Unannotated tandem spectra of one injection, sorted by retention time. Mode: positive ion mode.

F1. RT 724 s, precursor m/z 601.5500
463.301 Th, 32; 486.660 Th, 68
487.698 Th, 999; 490.294 Th, 46
582.738 Th, 113; 583.724 Th, 104

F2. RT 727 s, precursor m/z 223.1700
85.121 Th, 87; 98.035 Th, 22
135.160 Th, 145; 139.176 Th, 287
140.071 Th, 61; 149.153 Th, 271
153.171 Th, 766; 163.102 Th, 224
164.039 Th, 52; 165.174 Th, 999
166.126 Th, 862; 167.116 Th, 758
167.846 Th, 161; 177.220 Th, 607
177.963 Th, 49; 180.214 Th, 84
182.155 Th, 26; 203.260 Th, 48
207.038 Th, 532; 207.830 Th, 120

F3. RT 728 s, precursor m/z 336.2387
137.142 Th, 21; 149.174 Th, 92
163.213 Th, 23; 179.135 Th, 21
183.207 Th, 26; 189.177 Th, 26
195.196 Th, 25; 209.186 Th, 38
215.125 Th, 45; 235.248 Th, 35
263.273 Th, 39; 277.323 Th, 53
279.267 Th, 70; 291.238 Th, 82
292.271 Th, 182; 293.356 Th, 34
295.278 Th, 34; 301.293 Th, 68
305.309 Th, 31; 309.219 Th, 96
319.338 Th, 999; 320.307 Th, 37

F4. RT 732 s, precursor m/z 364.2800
127.158 Th, 21; 149.134 Th, 45
196.232 Th, 41; 247.268 Th, 28
248.233 Th, 31; 261.236 Th, 25
262.210 Th, 23; 263.323 Th, 41
266.287 Th, 84; 281.296 Th, 20
304.364 Th, 40; 305.348 Th, 34
308.341 Th, 60; 319.333 Th, 130
320.384 Th, 32; 321.353 Th, 35
329.333 Th, 26; 346.399 Th, 999
347.380 Th, 373

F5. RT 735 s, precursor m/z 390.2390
223.173 Th, 37; 306.328 Th, 999
307.281 Th, 191; 362.379 Th, 51
372.397 Th, 29

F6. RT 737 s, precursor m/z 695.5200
140.143 Th, 188; 540.386 Th, 27
629.486 Th, 35; 661.512 Th, 999
695.521 Th, 200

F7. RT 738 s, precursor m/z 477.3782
98.096 Th, 41; 102.128 Th, 165
140.107 Th, 117; 140.143 Th, 31
149.060 Th, 25; 153.088 Th, 21
156.138 Th, 30; 193.119 Th, 48
211.130 Th, 589; 251.161 Th, 23
293.208 Th, 47; 305.245 Th, 106
323.255 Th, 559; 364.283 Th, 26
365.253 Th, 999; 405.333 Th, 39
477.378 Th, 913

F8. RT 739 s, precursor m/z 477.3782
300.679 Th, 95; 323.400 Th, 196
365.406 Th, 999; 366.397 Th, 65
390.348 Th, 104; 405.456 Th, 35
417.392 Th, 42; 419.470 Th, 42
421.352 Th, 23; 433.503 Th, 21
445.407 Th, 41; 458.475 Th, 28
459.500 Th, 174; 460.445 Th, 65
468.969 Th, 23

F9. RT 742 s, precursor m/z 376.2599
209.237 Th, 42; 230.815 Th, 84
293.336 Th, 326; 302.240 Th, 169
316.360 Th, 77; 320.369 Th, 127
331.305 Th, 104; 335.410 Th, 39
344.356 Th, 39; 348.401 Th, 39
357.338 Th, 156; 358.383 Th, 999
359.446 Th, 128

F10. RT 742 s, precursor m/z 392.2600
289.178 Th, 30; 290.183 Th, 61
306.181 Th, 119; 307.185 Th, 406
308.197 Th, 999; 374.243 Th, 526

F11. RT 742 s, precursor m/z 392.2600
289.357 Th, 68; 290.318 Th, 45
306.347 Th, 65; 307.350 Th, 212
308.347 Th, 244; 373.678 Th, 24
374.429 Th, 999; 375.117 Th, 85

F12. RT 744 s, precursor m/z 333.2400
123.144 Th, 42; 149.102 Th, 54
191.223 Th, 29; 205.254 Th, 44
219.253 Th, 24; 221.099 Th, 41
231.261 Th, 27; 233.253 Th, 28
245.217 Th, 50; 249.314 Th, 35
255.198 Th, 126; 259.326 Th, 43
265.323 Th, 28; 273.267 Th, 253
275.299 Th, 37; 277.315 Th, 68
287.268 Th, 89; 291.331 Th, 32
297.347 Th, 54; 305.340 Th, 28
315.308 Th, 999; 316.283 Th, 71

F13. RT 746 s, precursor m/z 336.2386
235.243 Th, 114; 237.998 Th, 24
265.314 Th, 135; 266.292 Th, 78
291.247 Th, 999; 292.311 Th, 42
304.356 Th, 172; 318.358 Th, 309
319.357 Th, 69

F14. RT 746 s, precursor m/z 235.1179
84.956 Th, 27; 135.176 Th, 33
137.161 Th, 132; 165.112 Th, 168
167.169 Th, 173; 175.219 Th, 114
177.172 Th, 186; 179.154 Th, 436
199.247 Th, 27; 203.209 Th, 20
217.240 Th, 999

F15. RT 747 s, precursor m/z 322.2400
123.165 Th, 55; 139.095 Th, 42
151.200 Th, 34; 179.222 Th, 32
195.180 Th, 63; 196.218 Th, 61
208.234 Th, 41; 220.264 Th, 111
221.258 Th, 121; 238.289 Th, 50
248.239 Th, 43; 251.303 Th, 34
259.255 Th, 38; 262.329 Th, 93
275.285 Th, 43; 277.303 Th, 98
278.109 Th, 32; 281.351 Th, 39
286.344 Th, 156; 303.368 Th, 193
304.318 Th, 999; 305.302 Th, 180

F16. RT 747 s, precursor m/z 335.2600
119.135 Th, 737; 135.137 Th, 208
163.185 Th, 250; 177.207 Th, 211
177.923 Th, 171; 197.007 Th, 190
217.261 Th, 749; 219.226 Th, 973
257.749 Th, 207; 266.204 Th, 906
271.764 Th, 194; 275.322 Th, 350
276.220 Th, 186; 294.216 Th, 199
300.316 Th, 172; 304.244 Th, 999

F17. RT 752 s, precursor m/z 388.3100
163.212 Th, 278; 199.184 Th, 40
203.237 Th, 41; 236.247 Th, 36
243.288 Th, 43; 257.274 Th, 31
271.259 Th, 45; 300.375 Th, 386
306.314 Th, 53; 327.393 Th, 49
331.967 Th, 270; 333.162 Th, 47
343.353 Th, 999; 344.300 Th, 70
351.728 Th, 41; 354.798 Th, 52
372.405 Th, 388; 373.463 Th, 464
374.373 Th, 34

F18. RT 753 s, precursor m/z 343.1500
149.098 Th, 172; 163.183 Th, 89
165.186 Th, 36; 185.103 Th, 35
205.189 Th, 110; 213.218 Th, 37
219.204 Th, 123; 220.202 Th, 185
221.207 Th, 407; 243.214 Th, 126
255.315 Th, 61; 269.246 Th, 105
273.298 Th, 35; 283.289 Th, 133
285.329 Th, 156; 287.268 Th, 333
298.361 Th, 90; 299.322 Th, 53
311.297 Th, 47; 315.382 Th, 81
325.329 Th, 999; 326.353 Th, 100

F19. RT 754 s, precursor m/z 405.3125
149.184 Th, 21; 169.183 Th, 344
170.209 Th, 999; 219.231 Th, 168
220.265 Th, 70; 283.301 Th, 21
321.331 Th, 35; 332.346 Th, 333
333.270 Th, 31; 345.283 Th, 41
347.408 Th, 104; 348.380 Th, 40
349.338 Th, 82; 359.375 Th, 38
369.411 Th, 40; 373.338 Th, 48
387.439 Th, 463; 388.408 Th, 86

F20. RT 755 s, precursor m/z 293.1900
139.086 Th, 31; 151.193 Th, 63
175.220 Th, 24; 177.091 Th, 33
179.197 Th, 40; 181.171 Th, 53
189.167 Th, 27; 217.200 Th, 39
219.186 Th, 41; 222.161 Th, 38
247.309 Th, 78; 265.239 Th, 63
275.336 Th, 999

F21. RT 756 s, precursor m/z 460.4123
140.135 Th, 93; 321.351 Th, 287
347.384 Th, 63; 348.395 Th, 999
349.263 Th, 68; 404.325 Th, 94

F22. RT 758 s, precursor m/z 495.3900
362.419 Th, 84; 366.414 Th, 22
383.426 Th, 413; 392.466 Th, 92
430.936 Th, 172; 435.527 Th, 27
437.458 Th, 95; 439.364 Th, 30
477.542 Th, 106; 478.578 Th, 172
487.009 Th, 999

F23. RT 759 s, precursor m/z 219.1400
95.125 Th, 164; 121.106 Th, 94
121.923 Th, 25; 133.173 Th, 29
135.053 Th, 329; 136.070 Th, 66
149.182 Th, 570; 159.093 Th, 136
161.189 Th, 197; 163.170 Th, 385
173.216 Th, 103; 175.198 Th, 87
177.176 Th, 585; 178.020 Th, 75
190.241 Th, 78; 191.167 Th, 182
191.918 Th, 29; 201.188 Th, 999
202.140 Th, 113

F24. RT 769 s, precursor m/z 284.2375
82.999 Th, 253; 124.109 Th, 215
125.167 Th, 166; 154.193 Th, 999
155.202 Th, 170; 166.151 Th, 398
185.995 Th, 777; 186.934 Th, 155
252.249 Th, 341; 257.288 Th, 298

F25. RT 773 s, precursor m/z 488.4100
140.118 Th, 102; 374.451 Th, 113
375.460 Th, 279; 376.446 Th, 999
377.403 Th, 72; 425.466 Th, 48
443.410 Th, 34; 460.546 Th, 29
470.517 Th, 57; 471.419 Th, 60

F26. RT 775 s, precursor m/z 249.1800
109.101 Th, 223; 135.080 Th, 792
147.080 Th, 144; 149.059 Th, 142
149.096 Th, 369; 150.063 Th, 107
151.075 Th, 481; 161.096 Th, 104
163.112 Th, 137; 165.091 Th, 155
175.112 Th, 505; 177.091 Th, 382
177.127 Th, 111; 178.094 Th, 999
179.099 Th, 235; 179.107 Th, 286
189.127 Th, 104; 193.122 Th, 719
202.130 Th, 95; 204.146 Th, 128
230.162 Th, 277; 231.176 Th, 209

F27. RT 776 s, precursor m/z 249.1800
121.040 Th, 53; 133.101 Th, 32
135.127 Th, 199; 151.157 Th, 113
163.188 Th, 94; 165.198 Th, 117
167.166 Th, 36; 173.204 Th, 30
175.181 Th, 349; 176.149 Th, 114
178.203 Th, 541; 179.171 Th, 666
189.174 Th, 146; 190.029 Th, 57
191.222 Th, 234; 192.214 Th, 478
193.236 Th, 999; 203.258 Th, 315
204.240 Th, 72; 207.243 Th, 90
213.235 Th, 31; 221.248 Th, 77

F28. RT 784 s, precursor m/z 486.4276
140.155 Th, 90; 373.456 Th, 80
374.447 Th, 999; 426.414 Th, 35
428.680 Th, 36; 430.919 Th, 66
441.540 Th, 81; 451.528 Th, 27
468.512 Th, 121; 469.413 Th, 156
470.324 Th, 21; 477.401 Th, 66
478.216 Th, 27

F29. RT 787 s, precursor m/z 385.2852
97.076 Th, 24; 149.103 Th, 60
173.214 Th, 24; 193.242 Th, 24
235.290 Th, 22; 255.300 Th, 32
271.338 Th, 90; 283.292 Th, 41
301.331 Th, 32; 314.826 Th, 26
323.696 Th, 25; 325.380 Th, 72
326.286 Th, 31; 329.332 Th, 123
338.388 Th, 53; 340.394 Th, 129
342.374 Th, 28; 343.365 Th, 71
367.433 Th, 999; 368.429 Th, 255
370.409 Th, 24

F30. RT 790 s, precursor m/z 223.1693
93.097 Th, 71; 101.137 Th, 72
109.116 Th, 556; 124.118 Th, 42
126.137 Th, 32; 127.007 Th, 53
139.169 Th, 999; 140.066 Th, 86
141.110 Th, 221; 147.183 Th, 600
150.153 Th, 143; 151.074 Th, 247
151.966 Th, 276; 153.196 Th, 967
162.016 Th, 80; 168.075 Th, 29
178.204 Th, 276; 182.101 Th, 119
183.190 Th, 78; 188.042 Th, 42
205.979 Th, 543; 213.228 Th, 167

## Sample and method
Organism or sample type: Homo sapiens
Acquired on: LTQ Orbitrap Velos
Study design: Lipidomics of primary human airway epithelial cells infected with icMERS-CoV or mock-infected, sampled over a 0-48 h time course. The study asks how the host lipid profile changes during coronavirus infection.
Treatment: mock infection
Method: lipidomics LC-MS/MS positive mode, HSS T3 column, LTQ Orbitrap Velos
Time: 12 h
Material: primary human airway epithelial cells
Project: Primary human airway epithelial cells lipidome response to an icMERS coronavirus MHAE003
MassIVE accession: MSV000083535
